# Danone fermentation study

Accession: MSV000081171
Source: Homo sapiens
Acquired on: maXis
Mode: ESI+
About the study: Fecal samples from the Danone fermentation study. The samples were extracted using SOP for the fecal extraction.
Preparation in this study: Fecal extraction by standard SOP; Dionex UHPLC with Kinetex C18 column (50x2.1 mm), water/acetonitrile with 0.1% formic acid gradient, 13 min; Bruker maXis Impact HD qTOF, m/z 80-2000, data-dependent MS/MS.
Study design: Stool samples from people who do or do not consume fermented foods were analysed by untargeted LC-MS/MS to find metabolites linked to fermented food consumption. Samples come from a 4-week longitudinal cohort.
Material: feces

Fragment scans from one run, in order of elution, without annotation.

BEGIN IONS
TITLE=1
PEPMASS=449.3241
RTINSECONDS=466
110.0810 49
111.0459 55
123.1168 49
148.1224 49
153.1315 70
157.1081 85
158.0661 51
164.1209 49
166.0976 49
168.0961 70
183.2186 62
225.1659 64
303.2701 62
327.3141 53
343.2621 57
374.3314 78
393.3030 59
408.2313 53
413.3457 136
447.2516 74
447.2962 136
449.3206 999
END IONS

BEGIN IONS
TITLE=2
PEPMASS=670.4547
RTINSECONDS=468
97.1030 39
99.0780 29
101.0955 35
117.0883 64
125.0952 39
175.1356 30
186.1246 67
215.1486 97
227.1267 33
360.7446 37
365.1310 28
526.4453 26
655.5386 26
659.4573 35
666.7852 26
667.4176 36
667.4500 35
667.5219 116
667.9825 118
668.4779 123
668.5229 82
670.4553 999
END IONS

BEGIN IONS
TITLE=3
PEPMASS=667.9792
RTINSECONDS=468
89.0605 282
117.0941 494
142.9488 264
147.1143 317
175.1320 611
186.1217 782
215.1508 435
232.1131 247
233.1685 241
273.1887 564
311.2904 247
313.2986 323
365.1371 511
387.2311 300
418.8069 294
437.2270 282
465.2705 235
521.4393 253
664.4507 335
665.4435 999
666.4310 453
667.9723 993
END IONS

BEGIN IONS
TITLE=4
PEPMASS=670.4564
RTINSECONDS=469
85.1034 34
117.0894 97
142.9462 21
175.1318 33
186.1238 63
201.1456 19
233.1747 37
302.2101 45
545.3940 24
640.4847 27
656.3691 20
659.4706 45
659.9661 40
663.8755 24
667.2250 24
667.3604 27
667.5148 106
667.5963 21
667.9796 77
668.4735 92
668.5339 34
670.4555 999
END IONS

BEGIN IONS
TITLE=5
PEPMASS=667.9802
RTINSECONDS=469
87.0457 278
117.0903 202
158.1078 182
175.1311 252
215.1474 267
233.1726 328
311.2889 550
325.1990 242
328.7454 197
331.2249 368
337.1042 318
339.2344 212
357.2675 278
365.1375 383
367.2710 192
505.3387 227
597.4219 192
659.9593 333
664.4672 217
665.4396 999
666.4429 464
667.9861 727
END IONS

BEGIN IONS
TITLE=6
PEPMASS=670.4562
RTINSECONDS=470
99.0797 26
117.0902 62
175.1353 41
186.1244 55
215.1459 41
227.1208 33
233.1706 37
244.1668 23
327.1645 28
365.1342 68
389.2529 40
390.2514 36
446.2851 25
447.2939 45
659.4708 52
667.3770 84
667.4448 43
667.5145 133
667.9825 109
668.3275 25
668.4744 75
670.4553 999
END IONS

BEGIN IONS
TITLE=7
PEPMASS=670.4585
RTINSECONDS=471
99.0794 37
115.0748 45
117.0899 94
140.0677 34
169.1228 34
229.1886 30
244.1707 72
259.1664 37
273.1919 67
302.2075 43
447.2877 31
563.8527 28
621.4255 75
659.7242 26
660.4724 34
663.1361 31
663.9053 36
667.4283 28
667.5082 152
667.9829 65
668.4902 115
670.4554 999
END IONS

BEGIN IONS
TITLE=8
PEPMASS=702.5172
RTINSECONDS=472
138.0933 60
156.1027 122
177.0936 69
257.0249 62
306.2766 165
307.2808 51
337.0606 84
337.1003 288
365.1404 202
489.0909 54
522.4503 117
533.3466 59
539.5013 62
540.3706 47
540.4597 999
541.4656 389
542.4449 236
543.4491 76
699.4431 189
700.4663 110
700.5181 51
702.5268 117
END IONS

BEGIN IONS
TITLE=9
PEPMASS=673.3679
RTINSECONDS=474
101.0740 90
149.0972 56
227.1284 60
244.1569 56
271.1575 56
283.0452 65
337.1118 65
355.2694 82
365.1029 108
379.1988 70
407.2066 220
408.2055 99
509.2817 58
635.5212 58
662.6101 70
669.4680 118
669.9402 253
670.4575 927
670.9565 999
671.4517 283
671.8148 80
673.3657 826
END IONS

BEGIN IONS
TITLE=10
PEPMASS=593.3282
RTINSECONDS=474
137.1119 68
137.1357 70
139.0119 72
199.1281 68
206.0648 68
217.1271 61
292.1562 63
310.3145 122
327.3376 65
470.3454 75
481.2064 63
500.2313 63
519.2592 119
537.2723 161
539.2882 73
589.8135 59
590.3500 63
590.4226 63
591.3844 273
591.4482 75
591.5106 63
593.3324 999
END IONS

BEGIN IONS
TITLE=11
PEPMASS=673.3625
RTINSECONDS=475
151.0811 59
177.1665 67
191.1037 69
227.1322 57
267.1358 56
279.1264 69
285.0504 56
333.1250 84
365.1382 62
397.3806 64
407.2029 285
408.2168 59
543.2525 71
669.4528 223
669.9495 334
670.3754 142
670.4553 623
670.9071 86
670.9612 511
671.3965 152
671.4669 280
673.3705 999
END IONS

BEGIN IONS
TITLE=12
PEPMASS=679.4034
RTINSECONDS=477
117.0941 228
175.1339 211
177.0781 58
189.1125 51
229.1828 39
233.1733 52
262.1878 48
291.2110 43
307.2487 41
317.2188 37
337.1071 411
338.1121 98
365.1369 828
366.1388 248
511.2126 42
536.5051 64
537.5035 66
676.4635 45
677.3152 52
677.4003 206
677.4891 61
679.4012 999
END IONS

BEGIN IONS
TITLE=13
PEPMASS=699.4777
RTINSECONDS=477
147.1122 57
161.1286 68
169.9140 61
186.1261 90
187.1484 51
231.0280 53
244.1642 92
303.2158 95
306.2740 78
411.7139 61
414.3074 47
459.3263 142
479.8587 61
522.4398 61
540.4672 261
541.4605 107
618.4503 51
685.5052 50
697.0021 257
697.4471 66
697.5044 90
699.4778 999
END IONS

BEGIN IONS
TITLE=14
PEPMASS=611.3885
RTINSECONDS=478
87.0449 406
185.1280 59
200.1250 140
203.1296 58
209.0519 55
229.1414 106
235.2056 56
261.1513 54
283.2666 72
314.1992 54
337.1084 83
421.3365 63
425.3453 138
588.8892 51
604.3796 85
608.3675 65
608.4204 116
608.9184 206
609.3756 80
609.4097 103
609.4578 54
611.3904 999
END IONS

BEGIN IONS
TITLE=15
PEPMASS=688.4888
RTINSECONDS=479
81.0317 122
89.0607 143
115.0765 154
117.0912 999
118.0894 189
175.1349 554
181.1205 113
215.1463 429
233.1758 189
244.1654 254
271.0878 154
273.1957 246
302.2183 124
302.7071 184
447.3003 122
479.2660 224
497.2743 124
531.3857 119
549.4850 116
685.4691 221
686.4382 197
688.4971 149
END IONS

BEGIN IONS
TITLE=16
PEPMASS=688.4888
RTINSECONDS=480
81.0316 107
99.0779 140
115.0742 122
117.0911 999
159.1343 111
173.1260 87
175.1332 385
186.1274 306
215.1440 243
233.1708 332
244.1650 328
273.1880 290
291.2186 142
302.2078 130
389.2511 227
563.3709 91
598.3926 93
679.4549 89
685.4429 115
685.4833 87
686.4839 101
688.4840 296
END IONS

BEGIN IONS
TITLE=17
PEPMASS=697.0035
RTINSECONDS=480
93.0683 130
117.0925 999
175.1315 252
176.1338 166
186.1279 130
215.1428 326
227.1290 152
233.1694 204
249.1467 189
273.1843 181
302.2133 229
355.2657 137
447.2928 155
509.2985 130
596.3854 137
617.4586 163
618.0600 137
688.4869 226
688.9932 133
694.4591 137
695.4481 266
697.0010 773
END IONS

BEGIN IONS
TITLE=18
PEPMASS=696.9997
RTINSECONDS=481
117.0905 500
159.0687 196
161.1344 186
175.1357 921
186.1254 269
189.1673 215
205.9992 171
227.1326 255
233.1794 264
244.1652 313
273.1456 274
302.7094 357
447.2926 186
600.9006 181
646.1832 171
688.4868 313
688.9899 215
693.4572 323
694.3779 206
694.5028 206
695.4757 279
697.0001 999
END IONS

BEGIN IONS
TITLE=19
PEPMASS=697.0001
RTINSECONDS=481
99.0814 198
101.0724 234
117.0912 465
175.1329 443
176.1381 154
186.1255 432
215.1480 227
227.1275 150
233.1787 143
244.1711 198
273.1913 154
311.3003 523
389.2561 234
505.3407 154
621.4109 223
688.4880 194
688.9963 263
689.4568 154
693.5047 256
694.4080 161
694.5967 256
696.9988 999
END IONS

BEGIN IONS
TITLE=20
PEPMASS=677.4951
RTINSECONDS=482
87.0419 92
99.0827 148
99.1154 79
115.0738 102
117.0922 664
118.0943 83
137.1069 100
157.1196 96
166.1285 156
175.1342 472
204.1550 235
205.0841 77
233.1752 218
249.1171 98
291.2221 189
337.1085 537
338.1118 216
361.2363 89
365.1354 999
366.1365 254
675.4451 158
675.9783 83
END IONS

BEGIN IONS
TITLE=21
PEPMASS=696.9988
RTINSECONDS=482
104.1094 107
117.0925 561
139.1116 113
163.1156 133
175.1343 398
215.1544 141
244.0046 127
244.1653 141
255.1564 113
291.2169 121
302.2126 135
355.2975 110
371.2688 130
447.2910 116
487.3365 121
506.3369 110
688.4732 144
688.9880 310
693.4645 215
695.4573 215
695.4966 237
697.0032 999
END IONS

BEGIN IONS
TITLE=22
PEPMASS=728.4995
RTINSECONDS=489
81.0289 32
87.0433 31
117.0908 176
175.1292 91
186.1220 65
215.1452 82
302.2093 38
331.2454 50
358.2707 36
414.3016 35
603.4278 33
717.5164 42
724.4629 39
724.5997 63
724.9589 40
725.4059 35
725.5218 62
725.6238 104
725.8287 50
726.0194 214
726.5245 140
728.4985 999
END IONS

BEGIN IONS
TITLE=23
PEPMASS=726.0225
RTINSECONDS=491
87.0437 166
117.0897 999
175.1328 349
215.1469 204
244.1645 142
251.1225 237
260.2339 142
271.1510 182
313.1998 145
337.1053 219
389.2500 151
593.3320 210
621.3213 163
707.4936 148
723.3919 456
723.4904 234
723.5451 256
723.5984 743
724.3887 567
724.4360 284
724.4769 401
726.0148 577
END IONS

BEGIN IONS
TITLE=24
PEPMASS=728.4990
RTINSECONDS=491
117.0913 86
175.1302 28
186.1258 22
215.1481 35
244.1669 52
273.1793 19
291.2157 22
331.1984 16
337.1062 19
357.2622 16
447.3076 15
505.3318 16
621.4246 24
677.4520 16
680.4664 16
717.5104 36
718.0033 37
725.4009 24
725.4982 30
726.0216 104
726.5230 153
728.4973 999
END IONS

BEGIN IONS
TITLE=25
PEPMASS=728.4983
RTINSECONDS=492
81.0323 14
87.0417 19
117.0893 51
157.1048 17
175.1338 40
186.1232 37
215.0902 14
215.1411 57
244.1693 26
273.1873 37
337.1058 19
360.2436 16
389.2424 19
717.5095 15
718.5027 15
724.9705 22
725.4025 14
725.5081 15
726.0258 91
726.4583 15
726.5236 88
728.4984 999
END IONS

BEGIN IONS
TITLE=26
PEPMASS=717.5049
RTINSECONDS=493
81.0327 154
87.0431 157
108.0833 107
115.0739 171
117.0915 999
175.1329 682
176.1370 94
186.1252 442
215.1471 508
233.1706 169
244.1688 169
291.2248 120
302.2121 206
331.2320 268
367.2678 92
389.2667 135
447.2924 240
505.3282 133
563.3702 127
621.4396 133
714.4883 178
715.5342 191
END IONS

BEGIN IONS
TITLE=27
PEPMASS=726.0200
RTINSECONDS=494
87.0434 180
115.0749 133
117.0906 470
175.1347 128
186.1205 111
233.1777 180
234.1778 124
244.1626 107
291.2180 128
337.1023 191
360.2470 96
441.2631 96
561.3663 137
563.3761 221
661.4498 101
717.5115 111
722.5856 351
723.3940 999
723.4826 238
723.6086 101
724.3997 284
726.0152 602
END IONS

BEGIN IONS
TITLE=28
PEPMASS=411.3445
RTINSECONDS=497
97.0991 13
123.1208 18
131.0872 12
145.1035 14
147.1154 20
163.1138 14
165.1651 13
182.0958 11
187.1861 13
190.1757 12
197.1406 13
253.1958 22
267.2685 14
273.1907 13
283.2399 16
309.2527 15
325.2852 13
374.3439 15
379.3313 14
397.3382 14
409.3089 33
411.3445 999
END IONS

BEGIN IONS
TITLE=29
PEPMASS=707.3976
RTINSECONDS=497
115.0741 65
117.0910 110
157.1216 22
166.1266 22
175.1364 63
176.1331 30
233.1730 62
233.2082 22
250.0072 21
262.1963 45
287.0347 37
365.1363 125
397.3867 22
449.2094 22
505.3024 24
521.2006 30
651.3292 66
652.3436 32
705.4039 35
705.4598 41
705.5247 38
707.3967 999
END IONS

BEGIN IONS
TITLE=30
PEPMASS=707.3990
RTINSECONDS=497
115.0722 51
157.1206 39
185.1204 31
233.1722 47
287.0368 29
365.1385 235
366.1393 51
423.2014 29
577.2561 40
607.3578 28
613.3704 28
633.3325 43
651.2766 47
651.3398 128
652.3265 34
653.3776 41
661.4282 33
669.9426 31
703.6319 33
704.4767 43
705.4589 80
707.3979 999
END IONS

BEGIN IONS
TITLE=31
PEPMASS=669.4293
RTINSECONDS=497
81.0297 40
87.0443 281
157.1284 29
200.1216 44
229.1441 54
258.1648 35
316.7112 38
387.2331 29
416.9609 28
533.2986 28
589.3517 28
591.3903 29
599.4291 83
600.4377 52
601.4196 32
646.4337 76
646.9357 30
666.9482 211
667.3862 48
667.4557 220
667.5098 45
669.4288 999
END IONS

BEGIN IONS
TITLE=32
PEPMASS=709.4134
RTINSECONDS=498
175.1324 17
222.0685 14
241.1922 16
262.1517 15
279.2265 18
337.1075 141
338.1106 33
357.2779 19
365.1379 88
366.1332 34
373.2069 15
414.2907 14
579.2786 52
580.2951 16
652.3412 19
653.3538 81
654.3555 18
693.5728 15
706.4844 28
707.3967 279
707.4698 77
709.4148 999
END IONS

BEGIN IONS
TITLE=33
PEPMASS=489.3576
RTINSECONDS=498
105.0689 50
122.0705 63
177.0991 46
179.1030 65
181.1293 67
203.1075 73
233.1145 510
235.1338 115
249.0702 46
285.2210 42
298.2645 46
305.1305 50
311.2939 63
323.2566 42
363.1825 42
450.2952 57
486.3948 44
486.7279 59
487.3054 57
487.3387 76
487.3798 71
489.3542 999
END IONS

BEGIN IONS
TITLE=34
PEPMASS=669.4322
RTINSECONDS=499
87.0436 155
99.0802 34
117.0893 47
200.1246 31
203.1304 43
261.1800 35
287.1872 47
311.2996 52
347.2694 45
365.1354 32
366.1389 33
475.2877 32
599.4263 47
600.4318 31
646.9319 55
647.4159 36
648.9328 35
665.4853 38
666.4326 41
666.9503 236
667.4548 276
669.4295 999
END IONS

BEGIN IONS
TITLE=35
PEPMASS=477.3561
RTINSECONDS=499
122.0595 20
123.0708 19
174.1375 19
193.1057 20
199.0017 21
207.1013 25
260.1540 21
273.2551 25
295.0822 20
305.1262 30
313.2586 25
337.1053 23
346.3185 22
362.1482 19
362.1983 47
380.3424 27
412.3700 24
418.2580 42
441.3848 26
474.3151 35
475.4141 20
477.3555 999
END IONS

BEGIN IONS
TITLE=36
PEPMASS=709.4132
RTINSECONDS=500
87.0464 31
159.1159 19
225.0367 20
229.1406 24
281.2625 24
337.1061 24
365.1360 107
523.2191 17
578.2659 21
579.2795 19
580.2744 20
635.3213 16
651.3215 16
653.2583 17
653.3505 58
691.5512 28
706.4695 21
707.3123 27
707.4015 305
707.4858 89
707.5995 19
709.4130 999
END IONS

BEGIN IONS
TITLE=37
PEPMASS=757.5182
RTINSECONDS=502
81.0298 25
117.0907 60
175.1329 41
186.1221 40
233.1748 27
244.1647 30
255.1599 21
273.1841 27
302.2096 33
321.0612 15
331.2141 22
360.2613 15
365.1367 26
505.3401 17
563.3746 20
737.4933 19
747.0294 34
753.5332 17
754.5441 20
755.0438 181
755.5368 93
757.5201 999
END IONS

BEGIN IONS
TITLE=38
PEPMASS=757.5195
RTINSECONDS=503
81.0292 32
99.0810 22
117.0903 46
175.1297 32
215.1449 21
244.1675 19
273.1870 29
302.2140 35
331.2147 16
366.1383 21
371.2270 18
447.2951 35
505.3409 19
679.4604 19
737.5098 14
746.5375 14
747.0377 15
754.5106 32
754.5495 23
755.0449 150
755.5500 134
757.5200 999
END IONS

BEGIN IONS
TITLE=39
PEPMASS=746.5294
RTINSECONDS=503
87.0428 139
99.0798 187
117.0906 999
118.0939 156
157.1085 178
175.1341 745
186.1239 498
215.1459 283
233.1737 399
244.1666 256
273.1874 276
291.2163 211
299.7224 186
302.2053 271
332.2328 136
337.1037 178
389.2503 243
447.2887 165
505.3308 155
621.4146 161
679.4615 181
744.8485 274
END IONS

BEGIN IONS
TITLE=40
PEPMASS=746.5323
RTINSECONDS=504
81.0320 124
99.0792 182
117.0900 999
175.1330 543
186.1270 290
215.1441 298
233.1752 416
244.1672 269
245.1681 108
273.1837 255
302.2100 156
337.1027 140
389.2567 262
447.2968 148
505.3351 194
563.3878 170
621.4182 177
679.4615 261
737.4981 115
743.1915 108
743.5099 162
744.8466 352
END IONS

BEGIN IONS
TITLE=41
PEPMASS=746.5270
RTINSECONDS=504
81.0308 159
99.0822 176
115.0762 183
117.0908 999
175.1331 420
186.1274 410
215.1435 448
233.1740 486
244.1653 398
273.1894 352
291.2185 152
302.2060 303
331.2057 209
389.2485 312
447.2905 295
505.3387 164
561.3790 166
621.4183 166
679.4622 267
737.4985 343
743.8581 265
744.8452 699
END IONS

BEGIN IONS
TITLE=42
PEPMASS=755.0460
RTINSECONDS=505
99.0795 147
101.0958 160
117.0908 267
175.1335 324
215.1456 267
233.1732 347
234.1826 112
273.1903 304
291.2188 180
365.1351 114
389.2501 219
505.3462 206
563.3816 167
621.4229 180
679.4572 276
739.5912 130
746.5280 112
752.5311 123
752.5678 135
753.0749 109
753.5402 272
755.0416 999
END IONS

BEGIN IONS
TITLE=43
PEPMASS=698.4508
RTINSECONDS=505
87.0438 285
101.0735 23
200.1227 54
203.1312 28
229.1382 42
241.1462 25
291.2239 23
327.7412 28
384.3281 24
387.2270 26
588.4045 22
675.4456 67
675.9359 27
676.4561 31
680.6026 25
695.5018 48
695.5427 49
695.9776 333
696.4191 28
696.4727 162
696.5392 46
698.4499 999
END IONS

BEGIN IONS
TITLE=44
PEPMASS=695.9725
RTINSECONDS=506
87.0435 925
101.0608 99
117.0939 193
121.0992 108
145.0857 191
161.0932 143
200.1186 205
203.1286 163
227.1282 113
229.1411 186
258.1622 117
261.1680 99
287.1869 251
337.0996 226
341.1911 163
359.2164 108
412.2850 203
677.4786 150
693.4485 129
693.5065 585
693.9847 235
695.9711 999
END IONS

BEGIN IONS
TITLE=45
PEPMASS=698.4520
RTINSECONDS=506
81.0315 32
87.0436 192
88.0469 29
142.9446 21
145.0844 22
175.1351 22
200.1218 47
258.1561 55
341.1930 21
371.2374 19
420.3964 20
475.2900 20
503.3196 26
646.4280 20
675.9289 21
676.4490 38
694.5068 28
695.5160 77
695.9097 21
695.9770 383
696.4780 184
698.4518 999
END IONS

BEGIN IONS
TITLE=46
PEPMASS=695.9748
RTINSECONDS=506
87.0436 903
101.0724 79
145.0853 150
145.1020 74
157.1218 74
173.1314 70
175.1318 100
203.1277 157
233.1743 124
258.1711 160
287.6910 68
337.2493 65
371.2362 65
400.7937 70
475.2819 95
651.4076 66
675.4507 163
675.9459 87
677.4398 82
693.3770 105
693.4970 402
695.9770 999
END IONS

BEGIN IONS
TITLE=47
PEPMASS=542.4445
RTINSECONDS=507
81.0317 122
81.0694 154
111.1184 141
122.0629 161
128.0734 125
140.0727 151
141.0531 106
158.0811 209
165.1311 109
195.0340 103
223.1670 109
243.1706 112
303.2320 103
323.2599 129
340.1144 161
447.3384 112
493.3962 125
524.4339 267
539.4274 100
540.3497 116
540.4561 186
542.4425 999
END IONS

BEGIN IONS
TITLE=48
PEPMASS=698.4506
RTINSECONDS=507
81.0314 38
87.0439 157
88.0481 33
145.0882 24
200.1215 52
203.1326 59
229.1426 92
233.1758 24
308.2929 26
313.1928 20
359.2066 28
371.2397 23
377.2551 31
393.2374 20
675.4429 30
676.4568 29
695.3726 20
695.5284 44
695.8859 30
695.9778 365
696.4755 260
698.4504 999
END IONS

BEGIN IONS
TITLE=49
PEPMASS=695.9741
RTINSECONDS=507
87.0441 999
117.0879 68
145.0875 95
171.1138 94
203.1271 129
229.1307 118
309.1429 80
316.1994 75
319.2097 66
337.1057 134
399.2424 69
412.2880 86
675.3562 123
675.4471 112
675.9429 85
676.9566 69
692.4652 92
692.4993 134
693.5032 349
693.9905 81
694.4559 71
695.9726 945
END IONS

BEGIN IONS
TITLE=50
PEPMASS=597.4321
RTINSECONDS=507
85.1017 34
87.0441 42
115.0748 20
117.0945 22
125.1321 24
149.0590 24
159.1216 20
174.1132 25
189.1096 24
279.2397 33
310.3172 20
319.2158 21
393.3332 26
409.3415 22
451.3826 23
452.3846 47
578.4272 26
594.4935 30
595.3840 35
595.4438 43
595.8709 18
597.4357 999
END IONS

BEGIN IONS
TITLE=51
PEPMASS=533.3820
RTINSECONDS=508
90.9688 10
101.0701 10
127.0750 9
131.0673 10
137.0591 10
145.0692 11
147.0410 56
164.9304 12
175.1420 9
267.2643 9
282.2791 25
324.2511 13
330.9429 10
397.3599 10
407.3168 12
408.3128 10
432.4918 12
516.4817 14
524.3651 9
530.8476 16
531.3660 90
533.3809 999
END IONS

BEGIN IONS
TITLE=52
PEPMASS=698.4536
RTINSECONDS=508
81.0310 21
87.0436 167
88.0453 32
171.1036 24
198.1267 19
200.1234 33
203.1337 24
279.2202 20
287.1895 33
312.2961 22
333.1552 24
417.2462 25
486.3169 20
591.3701 19
673.5964 20
675.5838 20
695.5178 61
695.9740 206
696.4739 177
696.5316 50
696.5976 21
698.4509 999
END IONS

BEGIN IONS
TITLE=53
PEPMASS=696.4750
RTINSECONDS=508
81.0323 118
87.0439 999
159.1338 116
200.1229 189
203.1303 141
229.1699 118
261.1724 198
287.1824 109
339.2231 118
359.2105 96
371.2734 91
397.2791 98
441.2971 100
546.2333 105
663.4694 93
675.4532 216
675.4936 143
693.4651 182
693.5021 209
693.9912 182
694.4750 187
696.4752 464
END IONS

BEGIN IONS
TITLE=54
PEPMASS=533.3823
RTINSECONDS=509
80.9461 21
128.8684 37
133.0841 22
147.0402 21
163.0678 19
196.1072 19
207.1402 22
213.0900 27
219.1040 21
246.1785 24
249.1026 29
281.3040 22
282.2835 45
307.1160 20
499.3467 22
516.4894 19
518.4598 22
526.7360 22
530.3802 18
531.3835 68
531.4478 26
533.3803 999
END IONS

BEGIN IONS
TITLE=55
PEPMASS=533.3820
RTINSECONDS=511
101.0640 5
143.9074 6
175.1365 9
177.0991 5
211.1418 7
249.1128 7
282.2817 16
359.8860 6
471.3924 5
529.3444 5
530.1479 6
531.1776 6
531.2936 6
531.3859 24
531.5243 8
531.7831 7
533.3816 999
END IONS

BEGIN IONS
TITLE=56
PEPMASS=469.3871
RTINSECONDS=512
85.1017 29
86.0907 14
116.0871 14
125.1001 14
173.1190 13
197.1236 20
204.0768 20
212.2391 11
261.1106 13
269.2910 13
270.2474 15
350.3223 17
414.3807 17
425.3718 16
446.0405 13
451.4534 16
466.5443 32
467.2959 17
467.3449 21
467.3744 16
467.5424 26
469.3858 999
END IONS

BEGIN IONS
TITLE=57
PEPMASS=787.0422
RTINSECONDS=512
117.0891 51
175.1294 33
184.0720 39
233.1725 50
243.2113 34
260.2376 97
261.2389 28
278.2460 25
328.3267 37
588.5337 180
589.5446 68
606.5455 47
607.5436 27
750.5859 173
751.5994 61
775.5517 29
776.0587 30
784.0609 225
784.5671 244
785.0670 125
785.5403 66
787.0428 999
END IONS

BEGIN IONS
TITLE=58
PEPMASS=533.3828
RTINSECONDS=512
85.0655 11
165.0595 12
203.1060 12
217.1971 13
235.1725 10
251.1321 11
253.1826 11
282.2814 44
292.2217 12
348.7286 13
376.2263 11
387.4698 14
474.5562 11
475.3741 11
494.8096 12
507.1784 11
514.4347 11
531.2557 12
531.3002 21
531.3661 84
531.4324 27
533.3804 999
END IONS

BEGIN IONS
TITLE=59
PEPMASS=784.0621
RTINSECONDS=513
117.0916 523
157.1233 116
215.1449 124
233.1738 188
243.2106 145
260.2379 549
328.3276 132
365.1408 173
505.3354 117
570.5297 165
588.5351 442
589.5336 141
606.5357 145
750.5904 461
751.5889 183
775.5478 112
776.0549 136
780.4630 179
781.4727 157
781.5839 192
782.5492 149
784.0628 999
END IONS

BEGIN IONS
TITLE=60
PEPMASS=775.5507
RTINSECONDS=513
81.0312 161
99.0816 212
115.0764 128
117.0910 999
157.1058 121
157.1214 137
175.1327 494
184.0750 235
186.1246 399
215.1469 554
233.1770 485
235.1668 130
244.1674 309
273.1882 309
291.2141 149
302.2078 210
313.2014 218
331.2265 136
563.3771 175
621.4233 175
679.4553 179
773.5668 206
END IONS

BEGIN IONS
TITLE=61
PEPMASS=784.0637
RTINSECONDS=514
99.0812 92
117.0907 245
175.1338 221
186.1239 104
233.1722 169
260.2353 224
273.1857 120
291.2142 172
331.2354 149
360.2460 92
389.2481 104
447.2949 175
505.3318 119
563.3718 123
588.5316 196
604.5331 117
750.5790 193
776.0559 152
780.4654 190
781.5778 231
782.0809 104
784.0574 999
END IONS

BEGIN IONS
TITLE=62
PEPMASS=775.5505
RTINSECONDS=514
81.0304 191
87.0435 139
99.0811 193
117.0908 999
118.0965 128
157.1203 145
175.1326 534
184.0747 178
186.1240 311
215.1447 357
233.1711 301
244.1679 376
264.1836 133
273.1870 499
302.2099 213
337.1015 146
447.2927 322
505.3353 265
563.3849 182
679.4598 172
737.5050 164
773.5593 129
END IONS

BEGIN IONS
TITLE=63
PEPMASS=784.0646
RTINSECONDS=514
117.0908 357
175.1338 211
233.1763 213
243.2169 186
260.2395 236
273.1852 257
278.2465 149
389.2543 217
447.2921 156
505.3387 149
563.3828 198
588.5336 213
621.4143 294
679.4573 238
737.4894 232
750.5823 333
776.0520 226
780.4592 286
781.4716 246
781.5714 339
782.1006 146
784.0564 999
END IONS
